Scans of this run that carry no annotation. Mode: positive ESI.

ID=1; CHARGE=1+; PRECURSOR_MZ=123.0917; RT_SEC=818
    peak 59.9301 4.5
    peak 60.9384 5.8
    peak 77.9405 5.1
    peak 80.0494 1.7
    peak 81.0699 4.2
    peak 90.9491 1.8
    peak 93.9355 7.9
    peak 94.9436 5.0
    peak 95.0855 1.9
    peak 95.9516 2.2
    peak 99.0033 1.6
    peak 106.9435 40.4
    peak 108.9591 20.1
    peak 109.9666 3.8
    peak 111.9458 1.9
    peak 118.9432 1.7
    peak 120.9600 3.2
    peak 123.0948 100.0

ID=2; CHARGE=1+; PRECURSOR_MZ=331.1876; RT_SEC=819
    peak 64.9774 1.3
    peak 84.9591 1.9
    peak 98.9845 11.3
    peak 101.0587 1.2
    peak 111.0448 1.6
    peak 129.0537 1.5
    peak 174.9903 1.5
    peak 176.9875 1.8
    peak 285.1333 2.5
    peak 299.1602 5.1
    peak 317.1661 2.6
    peak 331.1897 100.0

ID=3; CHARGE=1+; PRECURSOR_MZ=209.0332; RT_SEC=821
    peak 84.9596 100.0
    peak 98.9864 3.8
    peak 100.9582 3.8
    peak 102.9701 14.4
    peak 120.9809 3.7
    peak 144.9845 6.9
    peak 162.9590 3.9
    peak 162.9952 25.7
    peak 177.0071 5.5

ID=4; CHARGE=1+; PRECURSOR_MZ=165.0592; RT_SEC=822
    peak 70.9801 6.5
    peak 84.9596 100.0
    peak 91.9396 7.5
    peak 102.0093 6.5
    peak 102.9702 13.9
    peak 104.9482 29.4
    peak 104.9633 5.0
    peak 105.9652 5.2
    peak 106.9637 29.8
    peak 116.9857 7.2
    peak 119.0187 5.6
    peak 120.0199 34.8
    peak 120.9805 6.8
    peak 121.0163 17.9
    peak 134.0357 4.9
    peak 134.9964 6.6
    peak 138.0305 7.8
    peak 152.9690 7.1

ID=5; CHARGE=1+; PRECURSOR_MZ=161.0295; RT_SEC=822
    peak 96.9375 10.7
    peak 97.0040 4.9
    peak 113.0189 14.0
    peak 114.9480 6.9
    peak 115.0145 100.0
    peak 119.0169 5.2
    peak 127.0345 40.3
    peak 129.0302 93.0
    peak 132.9587 7.2
    peak 133.0247 14.4
    peak 146.9734 9.2
    peak 147.0151 8.6
    peak 147.0411 10.4

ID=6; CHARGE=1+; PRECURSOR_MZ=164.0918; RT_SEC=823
    peak 56.9423 11.2
    peak 68.9822 17.7
    peak 72.9370 16.2
    peak 74.9527 17.2
    peak 87.9714 13.9
    peak 88.9683 40.5
    peak 90.9476 17.1
    peak 99.9350 75.7
    peak 101.0082 39.6
    peak 104.9633 86.4
    peak 117.9456 61.1
    peak 118.9428 12.4
    peak 119.0188 100.0
    peak 122.9738 11.4
    peak 131.9614 24.8
    peak 132.9580 26.9
    peak 149.9724 13.9
    peak 150.9687 18.2

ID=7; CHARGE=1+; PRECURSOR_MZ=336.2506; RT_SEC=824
    peak 60.0811 3.1
    peak 84.0566 0.7
    peak 84.0684 0.6
    peak 89.0417 0.5
    peak 127.0371 2.9
    peak 129.0521 0.9
    peak 180.0975 1.8
    peak 194.1144 1.0
    peak 204.0877 3.0
    peak 218.8677 1.9
    peak 220.1358 0.5
    peak 220.8862 0.6
    peak 290.1151 0.6
    peak 308.8924 1.6
    peak 322.9172 0.6
    peak 336.2505 100.0

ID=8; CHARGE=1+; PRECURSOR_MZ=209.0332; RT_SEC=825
    peak 84.9596 100.0
    peak 98.9864 3.6
    peak 100.9584 4.4
    peak 102.9702 14.6
    peak 120.9811 3.9
    peak 144.9845 6.8
    peak 162.9590 3.7
    peak 162.9956 23.4
    peak 177.0071 5.8

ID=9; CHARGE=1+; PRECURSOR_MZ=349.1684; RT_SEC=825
    peak 84.9596 99.1
    peak 102.9702 10.6
    peak 279.0916 4.2
    peak 317.1403 20.3
    peak 335.1519 100.0
    peak 336.1567 4.4

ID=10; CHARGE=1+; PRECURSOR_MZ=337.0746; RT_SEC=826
    peak 127.0372 1.2
    peak 129.0518 0.6
    peak 172.1195 0.6
    peak 204.0870 1.1
    peak 218.8683 2.0
    peak 219.2438 1.1
    peak 220.8856 1.1
    peak 258.8595 0.6
    peak 308.9002 1.9
    peak 322.0469 0.6
    peak 322.9140 0.6
    peak 337.0750 100.0

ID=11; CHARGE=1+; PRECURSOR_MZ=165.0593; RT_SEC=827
    peak 70.9802 7.0
    peak 84.9596 100.0
    peak 91.9395 7.9
    peak 102.0092 6.8
    peak 102.9702 12.8
    peak 104.9482 31.5
    peak 104.9634 5.0
    peak 105.9650 5.1
    peak 106.9636 31.1
    peak 116.9856 7.5
    peak 119.0187 6.4
    peak 120.0199 38.0
    peak 120.9805 6.4
    peak 121.0163 17.5
    peak 134.0355 5.1
    peak 134.9962 7.0
    peak 138.0305 7.8
    peak 152.9691 6.7

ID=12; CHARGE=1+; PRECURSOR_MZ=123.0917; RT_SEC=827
    peak 59.9305 3.8
    peak 60.9383 6.1
    peak 76.9329 1.6
    peak 77.9411 3.8
    peak 80.0495 1.5
    peak 81.0698 4.8
    peak 93.9356 8.1
    peak 94.9437 5.1
    peak 95.0852 1.6
    peak 95.9514 3.0
    peak 106.9434 39.1
    peak 108.9592 21.7
    peak 109.9665 2.8
    peak 111.9469 1.4
    peak 113.0194 1.5
    peak 118.9422 1.4
    peak 120.9594 3.1
    peak 123.0945 100.0

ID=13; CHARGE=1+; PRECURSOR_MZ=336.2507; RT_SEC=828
    peak 55.0549 0.8
    peak 60.0810 1.1
    peak 84.0575 1.2
    peak 84.0670 0.8
    peak 84.9601 1.2
    peak 127.0365 13.9
    peak 128.1449 0.8
    peak 129.0525 4.9
    peak 180.0986 0.7
    peak 204.0875 7.1
    peak 205.0893 1.0
    peak 218.8676 3.2
    peak 219.1867 1.0
    peak 258.8610 0.9
    peak 308.8941 2.8
    peak 322.1562 2.3
    peak 322.9172 0.6
    peak 336.2509 100.0

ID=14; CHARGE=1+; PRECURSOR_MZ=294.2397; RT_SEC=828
    peak 60.0810 60.1
    peak 84.9597 9.6
    peak 121.1007 3.0
    peak 174.9000 6.9
    peak 191.9132 2.8
    peak 192.9109 6.4
    peak 219.9090 3.0
    peak 220.9064 3.5
    peak 237.9174 2.6
    peak 247.9029 7.3
    peak 248.9005 16.8
    peak 262.9182 2.8
    peak 265.9137 6.1
    peak 266.9121 7.7
    peak 277.2171 5.4
    peak 279.9215 4.7
    peak 280.9210 3.1
    peak 294.2406 100.0

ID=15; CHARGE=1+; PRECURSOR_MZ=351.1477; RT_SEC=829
    peak 84.9597 78.6
    peak 90.9764 3.3
    peak 102.9698 7.5
    peak 204.0869 26.7
    peak 218.8685 5.0
    peak 319.1264 8.7
    peak 322.9226 4.5
    peak 337.1315 100.0
    peak 338.1412 6.1

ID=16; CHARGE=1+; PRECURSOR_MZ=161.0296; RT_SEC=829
    peak 96.9375 10.1
    peak 97.0039 4.1
    peak 113.0187 14.2
    peak 114.9482 7.1
    peak 115.0144 100.0
    peak 119.0168 5.4
    peak 127.0344 41.6
    peak 129.0300 99.4
    peak 132.9583 7.4
    peak 133.0247 17.1
    peak 146.9734 8.6
    peak 147.0150 7.8
    peak 147.0407 11.5

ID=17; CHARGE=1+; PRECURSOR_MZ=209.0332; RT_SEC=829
    peak 84.9596 100.0
    peak 98.9866 3.6
    peak 100.9581 3.9
    peak 102.9701 15.1
    peak 120.9802 3.4
    peak 144.9852 7.1
    peak 144.9892 7.1
    peak 162.9590 3.3
    peak 162.9955 24.4
    peak 177.0076 6.1
    peak 181.0035 3.3

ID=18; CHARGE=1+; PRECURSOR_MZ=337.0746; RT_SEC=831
    peak 127.0371 4.9
    peak 129.0530 1.5
    peak 204.0867 1.0
    peak 218.8714 2.5
    peak 308.9023 1.7
    peak 337.0767 100.0

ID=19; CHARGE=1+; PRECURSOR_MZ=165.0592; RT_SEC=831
    peak 70.9801 6.7
    peak 84.9595 100.0
    peak 91.9394 7.5
    peak 102.0092 7.1
    peak 102.9701 13.2
    peak 104.9481 31.2
    peak 105.9649 5.1
    peak 106.9636 31.0
    peak 116.9856 7.8
    peak 119.0187 5.9
    peak 120.0199 39.9
    peak 120.9805 6.3
    peak 121.0163 19.4
    peak 122.9581 5.1
    peak 134.0355 5.1
    peak 134.9962 6.6
    peak 138.0302 8.2
    peak 152.9691 7.5

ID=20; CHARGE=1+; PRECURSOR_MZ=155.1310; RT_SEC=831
    peak 60.0809 20.3
    peak 80.9927 3.3
    peak 95.0081 5.7
    peak 99.0032 10.9
    peak 106.9434 24.9
    peak 108.9588 23.8
    peak 113.0188 100.0
    peak 120.9598 3.2
    peak 122.9749 5.8
    peak 123.0034 9.4
    peak 124.9538 3.8
    peak 127.0344 13.1
    peak 141.0135 54.0

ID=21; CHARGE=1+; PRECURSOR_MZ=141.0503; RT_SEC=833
    peak 95.0086 6.1
    peak 96.9627 8.4
    peak 98.9415 3.9
    peak 113.0187 78.9
    peak 123.0551 3.3
    peak 127.0344 100.0

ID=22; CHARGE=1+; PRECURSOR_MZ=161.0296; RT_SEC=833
    peak 96.9376 10.6
    peak 97.0039 4.5
    peak 113.0188 13.6
    peak 114.9488 6.2
    peak 115.0145 100.0
    peak 119.0168 5.3
    peak 127.0346 42.4
    peak 129.0302 94.1
    peak 132.9584 6.7
    peak 133.0249 14.9
    peak 146.9734 8.0
    peak 147.0152 7.9
    peak 147.0411 10.5

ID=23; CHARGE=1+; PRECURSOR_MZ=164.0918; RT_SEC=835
    peak 68.9822 19.2
    peak 72.9371 14.7
    peak 74.9528 15.6
    peak 86.9927 11.5
    peak 87.9717 14.7
    peak 88.9684 37.4
    peak 90.9476 14.2
    peak 99.9351 77.5
    peak 101.0083 42.2
    peak 104.9634 74.7
    peak 105.9349 11.5
    peak 117.9458 57.5
    peak 118.9428 11.7
    peak 119.0189 100.0
    peak 131.9615 23.8
    peak 132.9582 26.1
    peak 149.9726 13.7
    peak 150.9687 16.6

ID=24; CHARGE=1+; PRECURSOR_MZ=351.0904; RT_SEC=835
    peak 84.9596 4.8
    peak 89.0416 3.0
    peak 90.9762 4.9
    peak 103.0541 2.7
    peak 145.0636 2.2
    peak 202.8689 2.2
    peak 204.0869 25.0
    peak 218.8676 5.9
    peak 220.8856 3.5
    peak 258.8615 2.9
    peak 274.9762 2.1
    peak 308.8936 2.3
    peak 319.0732 2.4
    peak 319.2204 4.2
    peak 322.9207 6.0
    peak 323.9166 2.5
    peak 337.1368 5.4
    peak 351.0899 100.0

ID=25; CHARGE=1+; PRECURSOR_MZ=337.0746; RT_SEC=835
    peak 173.0956 1.1
    peak 204.0875 1.0
    peak 205.0903 0.6
    peak 218.8686 2.2
    peak 219.8690 0.7
    peak 220.8833 0.7
    peak 234.9001 0.6
    peak 258.8606 0.9
    peak 308.9008 1.6
    peak 322.9162 0.6
    peak 337.0748 100.0

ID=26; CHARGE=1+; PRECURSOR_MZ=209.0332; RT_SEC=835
    peak 84.9597 100.0
    peak 98.9867 3.9
    peak 100.9583 4.2
    peak 102.9702 14.9
    peak 120.9807 3.5
    peak 144.9848 6.9
    peak 162.9593 3.6
    peak 162.9958 22.5
    peak 177.0073 5.8

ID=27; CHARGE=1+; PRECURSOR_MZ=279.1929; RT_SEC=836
    peak 81.0698 5.2
    peak 84.9597 14.1
    peak 95.0861 5.6
    peak 109.1013 4.3
    peak 149.0234 100.0
    peak 158.9279 16.5
    peak 167.0341 6.9
    peak 176.9375 7.1
    peak 186.9226 8.3
    peak 204.9331 10.1
    peak 214.9179 11.7
    peak 232.9276 60.2
    peak 244.2144 5.1
    peak 246.9438 8.3
    peak 250.9385 30.9
    peak 262.2244 8.4
    peak 264.9558 5.0
    peak 279.1920 41.4

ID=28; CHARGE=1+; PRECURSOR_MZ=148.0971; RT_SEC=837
    peak 84.9596 100.0
    peak 88.0755 4.6
    peak 102.9701 16.3
    peak 116.9858 3.1
    peak 120.9808 4.3

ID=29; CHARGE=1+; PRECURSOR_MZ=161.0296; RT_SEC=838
    peak 96.9375 9.5
    peak 97.0039 4.2
    peak 113.0189 13.2
    peak 114.9487 5.6
    peak 115.0145 100.0
    peak 119.0168 5.0
    peak 127.0345 41.8
    peak 129.0302 98.1
    peak 132.9587 6.4
    peak 133.0249 14.9
    peak 146.9737 7.9
    peak 147.0150 7.8
    peak 147.0411 10.6

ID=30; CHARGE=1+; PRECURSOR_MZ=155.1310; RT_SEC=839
    peak 60.0810 24.7
    peak 90.9034 3.3
    peak 95.0081 6.4
    peak 99.0032 9.7
    peak 106.9435 23.9
    peak 108.9590 27.7
    peak 113.0188 100.0
    peak 120.9595 3.8
    peak 122.9749 6.3
    peak 123.0035 9.1
    peak 124.9537 4.5
    peak 127.0345 11.8
    peak 136.9545 3.4
    peak 141.0135 53.6

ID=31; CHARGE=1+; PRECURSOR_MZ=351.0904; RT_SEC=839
    peak 84.9597 1.9
    peak 89.0413 1.2
    peak 90.9760 4.1
    peak 103.0546 1.3
    peak 155.0583 1.3
    peak 191.0156 2.4
    peak 202.8734 1.4
    peak 204.0868 13.9
    peak 218.8669 5.4
    peak 220.8824 3.1
    peak 258.8600 1.4
    peak 274.9783 1.5
    peak 276.8719 2.2
    peak 282.8961 1.2
    peak 319.0722 2.3
    peak 320.0742 1.2
    peak 322.9217 4.1
    peak 351.0883 100.0

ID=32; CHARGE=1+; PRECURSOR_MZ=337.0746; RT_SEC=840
    peak 173.0964 2.4
    peak 204.0896 0.6
    peak 207.0978 0.6
    peak 218.8690 3.1
    peak 220.8822 0.9
    peak 236.8800 0.5
    peak 258.8630 1.2
    peak 276.8712 0.7
    peak 308.9007 1.8
    peak 337.0746 100.0

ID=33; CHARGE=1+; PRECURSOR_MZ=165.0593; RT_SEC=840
    peak 70.9802 7.3
    peak 84.9596 100.0
    peak 91.9395 7.9
    peak 102.0093 8.3
    peak 102.9701 13.8
    peak 104.9483 32.8
    peak 104.9634 5.3
    peak 106.9637 32.3
    peak 116.9858 7.6
    peak 119.0189 7.0
    peak 120.0200 40.1
    peak 120.9805 6.7
    peak 121.0163 20.5
    peak 122.9578 5.1
    peak 134.0355 5.6
    peak 134.9963 7.0
    peak 138.0304 8.8
    peak 152.9692 7.2

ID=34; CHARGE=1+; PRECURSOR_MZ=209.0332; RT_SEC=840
    peak 84.9596 100.0
    peak 98.9864 3.6
    peak 100.9582 4.2
    peak 102.9701 14.3
    peak 120.9805 3.7
    peak 144.9845 7.0
    peak 162.9594 3.1
    peak 162.9955 24.8
    peak 177.0069 5.1
    peak 181.0034 3.5

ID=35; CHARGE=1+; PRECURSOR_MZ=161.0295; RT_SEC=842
    peak 96.9378 11.1
    peak 97.0040 4.9
    peak 113.0188 14.1
    peak 114.9487 5.6
    peak 115.0145 100.0
    peak 119.0175 5.1
    peak 127.0345 42.9
    peak 129.0302 95.2
    peak 132.9590 5.7
    peak 133.0249 13.0
    peak 146.9734 8.3
    peak 147.0148 8.7
    peak 147.0410 10.1

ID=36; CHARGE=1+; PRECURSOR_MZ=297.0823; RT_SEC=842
    peak 60.0809 42.5
    peak 73.0464 14.7
    peak 84.9593 15.5
    peak 91.0565 12.2
    peak 176.8989 10.0
    peak 194.9098 8.2
    peak 225.0455 16.0
    peak 250.9007 15.8
    peak 253.8644 15.6
    peak 265.0211 15.4
    peak 266.9966 41.7
    peak 268.9150 17.6
    peak 269.9082 9.7
    peak 279.2332 6.8
    peak 281.0498 51.6
    peak 283.0302 100.0
    peak 284.0272 8.9
    peak 285.0446 9.9

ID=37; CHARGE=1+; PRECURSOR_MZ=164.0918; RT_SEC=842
    peak 68.9822 19.0
    peak 72.9370 14.4
    peak 74.9527 15.9
    peak 86.9926 12.6
    peak 87.9715 15.1
    peak 88.9683 37.5
    peak 90.9478 13.2
    peak 99.9350 78.0
    peak 101.0083 42.4
    peak 104.9633 75.7
    peak 117.9457 58.2
    peak 118.9428 12.7
    peak 119.0189 100.0
    peak 131.9613 24.0
    peak 132.9581 25.7
    peak 135.9565 11.6
    peak 149.9724 14.9
    peak 150.9688 17.4

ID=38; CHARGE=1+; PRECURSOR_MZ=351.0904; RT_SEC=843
    peak 84.9593 0.9
    peak 90.9764 2.8
    peak 145.0648 1.2
    peak 155.0605 1.2
    peak 191.0164 2.4
    peak 204.0873 8.7
    peak 218.8673 3.1
    peak 220.8845 1.4
    peak 234.9686 1.0
    peak 276.8666 1.8
    peak 282.9019 1.9
    peak 308.9001 1.6
    peak 319.0706 1.8
    peak 319.2241 1.7
    peak 322.9225 3.5
    peak 351.0891 100.0

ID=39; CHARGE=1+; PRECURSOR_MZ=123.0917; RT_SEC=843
    peak 59.9302 3.9
    peak 60.9382 6.3
    peak 76.9326 2.0
    peak 77.9412 4.4
    peak 80.0492 1.9
    peak 81.0695 4.1
    peak 90.9484 1.6
    peak 93.9356 8.7
    peak 94.9437 5.1
    peak 95.9510 2.0
    peak 106.9434 43.7
    peak 107.9444 1.5
    peak 108.9591 23.5
    peak 109.9659 2.9
    peak 113.0182 1.7
    peak 118.9423 1.6
    peak 120.9590 5.2
    peak 123.0944 100.0

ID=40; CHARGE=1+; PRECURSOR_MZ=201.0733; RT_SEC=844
    peak 76.9332 7.0
    peak 93.9355 12.9
    peak 106.9435 61.4
    peak 108.9592 88.5
    peak 113.0709 9.5
    peak 122.9389 7.4
    peak 122.9749 10.8
    peak 124.9539 12.2
    peak 134.9382 7.4
    peak 136.9539 19.4
    peak 140.9490 6.7
    peak 152.9482 6.3
    peak 154.9647 100.0
    peak 159.0130 11.3
    peak 168.9802 19.0
    peak 172.9756 18.2
    peak 187.0215 6.2
    peak 201.0748 20.4

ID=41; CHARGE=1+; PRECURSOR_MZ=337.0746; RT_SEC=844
    peak 173.0963 0.8
    peak 195.1008 0.8
    peak 204.0854 0.8
    peak 218.8679 3.2
    peak 219.8687 0.7
    peak 220.8855 0.8
    peak 258.8620 0.9
    peak 276.8679 0.8
    peak 308.8953 2.4
    peak 322.0583 0.5
    peak 322.9139 1.4
    peak 337.0745 100.0

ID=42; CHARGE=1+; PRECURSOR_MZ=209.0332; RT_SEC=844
    peak 84.9596 100.0
    peak 98.9863 3.5
    peak 100.9582 4.2
    peak 102.9701 13.8
    peak 120.9811 3.6
    peak 144.9846 6.8
    peak 162.9591 3.5
    peak 162.9954 23.9
    peak 177.0071 5.3
    peak 181.0040 3.2

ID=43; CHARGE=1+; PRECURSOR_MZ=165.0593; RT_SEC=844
    peak 70.9803 8.3
    peak 84.9597 100.0
    peak 88.9903 5.6
    peak 91.9396 8.7
    peak 102.0094 8.3
    peak 102.9702 13.4
    peak 104.9483 34.2
    peak 106.9637 33.7
    peak 116.9857 7.3
    peak 119.0190 7.4
    peak 120.0200 44.1
    peak 120.9809 6.4
    peak 121.0164 22.5
    peak 122.9583 5.8
    peak 134.0357 5.7
    peak 134.9965 6.9
    peak 138.0306 9.7
    peak 152.9692 7.8

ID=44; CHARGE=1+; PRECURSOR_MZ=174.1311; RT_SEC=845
    peak 84.9437 3.0
    peak 98.9592 27.9
    peak 114.9642 3.4
    peak 116.9665 2.4
    peak 117.9657 2.9
    peak 118.0671 6.8
    peak 131.9818 4.2
    peak 132.0809 11.3
    peak 132.9785 2.2
    peak 142.9488 5.0
    peak 145.9969 2.9
    peak 157.9989 2.5
    peak 159.0149 5.3
    peak 159.1034 3.0
    peak 160.0138 41.0
    peak 160.9606 8.0
    peak 161.0097 19.2
    peak 174.1279 100.0

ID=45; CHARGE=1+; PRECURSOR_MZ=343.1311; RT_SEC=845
    peak 60.0810 1.7
    peak 84.9599 2.1
    peak 105.0333 1.6
    peak 163.0764 1.8
    peak 240.2313 19.7
    peak 297.8746 5.2
    peak 311.1635 7.2
    peak 315.8840 10.1
    peak 329.1659 3.8
    peak 329.9021 3.6
    peak 343.1313 100.0

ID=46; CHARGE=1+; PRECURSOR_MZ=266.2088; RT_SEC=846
    peak 56.9649 5.7
    peak 71.9515 2.5
    peak 84.9589 3.2
    peak 98.9842 2.0
    peak 140.8946 2.7
    peak 158.9057 3.6
    peak 160.0958 2.0
    peak 176.9136 2.9
    peak 206.9265 10.9
    peak 220.9026 2.1
    peak 220.9448 3.0
    peak 221.0919 1.9
    peak 224.9355 4.5
    peak 237.9086 5.5
    peak 238.9524 2.7
    peak 251.9221 2.2
    peak 253.1094 11.2
    peak 266.2121 100.0

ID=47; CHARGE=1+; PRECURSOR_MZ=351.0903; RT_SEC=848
    peak 80.9476 1.2
    peak 84.9596 1.2
    peak 90.9766 3.0
    peak 155.0612 1.3
    peak 191.0182 1.0
    peak 204.0879 5.5
    peak 218.8695 3.8
    peak 219.1040 1.4
    peak 220.8849 1.4
    peak 258.8588 1.6
    peak 263.0602 6.6
    peak 274.9787 1.2
    peak 276.8689 0.9
    peak 281.0692 2.5
    peak 319.1477 1.1
    peak 319.2282 2.1
    peak 322.9221 3.2
    peak 351.0911 100.0

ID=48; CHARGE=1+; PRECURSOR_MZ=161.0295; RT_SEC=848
    peak 96.9375 9.5
    peak 97.0039 5.1
    peak 113.0187 12.6
    peak 114.9484 5.6
    peak 115.0145 100.0
    peak 119.0172 5.4
    peak 127.0346 41.4
    peak 129.0302 96.7
    peak 132.9590 6.1
    peak 133.0250 15.0
    peak 133.0640 8.5
    peak 146.9737 8.1
    peak 147.0151 8.3
    peak 147.0408 11.2

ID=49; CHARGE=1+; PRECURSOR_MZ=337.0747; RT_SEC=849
    peak 80.9485 0.6
    peak 84.9592 1.3
    peak 144.9976 1.9
    peak 218.8678 3.6
    peak 219.8708 0.8
    peak 220.8837 1.0
    peak 258.8638 0.7
    peak 276.8717 0.9
    peak 308.8910 2.3
    peak 322.9207 1.0
    peak 323.1174 1.3
    peak 337.0743 100.0

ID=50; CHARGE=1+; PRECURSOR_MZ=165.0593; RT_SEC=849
    peak 70.9802 8.2
    peak 84.9596 100.0
    peak 88.9905 5.7
    peak 91.9395 9.1
    peak 102.0094 8.4
    peak 102.9702 13.5
    peak 104.9482 35.5
    peak 106.9637 35.9
    peak 116.9858 7.6
    peak 119.0189 7.1
    peak 120.0200 45.2
    peak 120.9807 7.2
    peak 121.0164 22.4
    peak 122.9582 5.6
    peak 134.0356 6.1
    peak 134.9964 7.3
    peak 138.0305 10.1
    peak 152.9690 8.4

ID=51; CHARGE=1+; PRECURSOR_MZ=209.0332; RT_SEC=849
    peak 84.9596 100.0
    peak 98.9865 3.4
    peak 100.9582 4.1
    peak 102.9701 15.4
    peak 120.9807 3.6
    peak 144.9845 7.2
    peak 162.9592 3.2
    peak 162.9954 25.3
    peak 177.0070 5.8

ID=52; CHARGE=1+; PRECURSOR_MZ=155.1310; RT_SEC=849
    peak 60.0809 28.4
    peak 90.9033 3.5
    peak 95.0080 5.7
    peak 99.0032 9.7
    peak 106.9434 29.0
    peak 108.9590 27.6
    peak 108.9898 3.1
    peak 113.0187 100.0
    peak 120.9590 3.9
    peak 122.9747 6.4
    peak 123.0031 10.3
    peak 124.9539 4.4
    peak 127.0342 10.3
    peak 141.0134 54.2

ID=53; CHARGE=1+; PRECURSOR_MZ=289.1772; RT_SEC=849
    peak 84.9596 6.6
    peak 90.9765 37.2
    peak 201.0884 100.0
    peak 202.0913 3.6
    peak 220.9343 20.4
    peak 242.9290 15.1
    peak 247.1211 4.6
    peak 258.0967 9.7
    peak 260.9363 4.3
    peak 261.1366 4.2

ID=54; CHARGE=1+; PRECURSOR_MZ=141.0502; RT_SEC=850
    peak 95.0086 9.5
    peak 96.9622 7.9
    peak 113.0189 78.6
    peak 127.0345 100.0

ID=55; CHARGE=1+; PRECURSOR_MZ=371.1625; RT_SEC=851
    peak 60.0804 1.4
    peak 69.0020 1.1
    peak 84.9592 1.1
    peak 321.2204 2.6
    peak 339.2454 5.7
    peak 357.2496 21.3
    peak 358.2503 1.0
    peak 371.1582 100.0

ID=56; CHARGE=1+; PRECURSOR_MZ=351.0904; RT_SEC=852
    peak 90.9767 2.7
    peak 141.8918 0.8
    peak 155.0614 1.1
    peak 191.0163 1.2
    peak 204.0870 5.2
    peak 206.9247 0.9
    peak 218.8686 3.2
    peak 220.8845 1.2
    peak 230.8615 1.0
    peak 248.1100 0.9
    peak 258.8657 1.2
    peak 274.9830 0.9
    peak 276.8705 1.1
    peak 282.9059 1.4
    peak 319.2177 1.3
    peak 322.9219 2.9
    peak 337.2213 1.1
    peak 351.0904 100.0

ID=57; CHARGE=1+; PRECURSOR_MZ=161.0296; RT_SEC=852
    peak 96.9376 9.8
    peak 97.0038 4.4
    peak 113.0189 13.4
    peak 114.9485 4.7
    peak 115.0145 100.0
    peak 119.0168 4.9
    peak 127.0345 42.1
    peak 129.0302 94.2
    peak 132.9592 6.0
    peak 133.0249 14.9
    peak 146.9736 7.6
    peak 147.0150 7.6
    peak 147.0409 9.5

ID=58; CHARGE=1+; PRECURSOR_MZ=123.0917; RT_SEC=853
    peak 59.9306 3.8
    peak 59.9408 1.6
    peak 60.9384 6.5
    peak 76.9330 2.3
    peak 77.9407 4.4
    peak 80.0492 1.8
    peak 81.0701 3.0
    peak 83.0605 2.2
    peak 93.9353 8.8
    peak 94.9435 5.1
    peak 95.0854 1.9
    peak 95.9514 1.8
    peak 106.9434 45.6
    peak 107.9448 1.8
    peak 108.9590 24.8
    peak 109.9668 3.2
    peak 120.9595 4.1
    peak 123.0943 100.0

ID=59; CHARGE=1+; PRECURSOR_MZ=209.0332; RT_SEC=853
    peak 84.9596 100.0
    peak 98.9862 3.2
    peak 100.9583 4.5
    peak 102.9702 13.8
    peak 120.9807 3.7
    peak 144.9840 7.6
    peak 162.9590 3.3
    peak 162.9950 24.5
    peak 177.0070 5.6
    peak 181.0032 3.1

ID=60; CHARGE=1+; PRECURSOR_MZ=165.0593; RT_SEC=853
    peak 70.9802 9.3
    peak 84.9597 100.0
    peak 87.9936 5.7
    peak 91.9397 9.0
    peak 102.0094 9.2
    peak 102.9702 13.9
    peak 104.9483 37.2
    peak 106.9638 36.0
    peak 116.9858 7.6
    peak 119.0189 7.5
    peak 120.0201 47.1
    peak 120.9806 7.1
    peak 121.0164 23.2
    peak 122.9583 6.4
    peak 134.0356 6.7
    peak 134.9964 7.4
    peak 138.0306 10.5
    peak 152.9694 9.0

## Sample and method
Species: Mus musculus
Acquired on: Q Exactive HF
Material: pancreatic islets
Dataset: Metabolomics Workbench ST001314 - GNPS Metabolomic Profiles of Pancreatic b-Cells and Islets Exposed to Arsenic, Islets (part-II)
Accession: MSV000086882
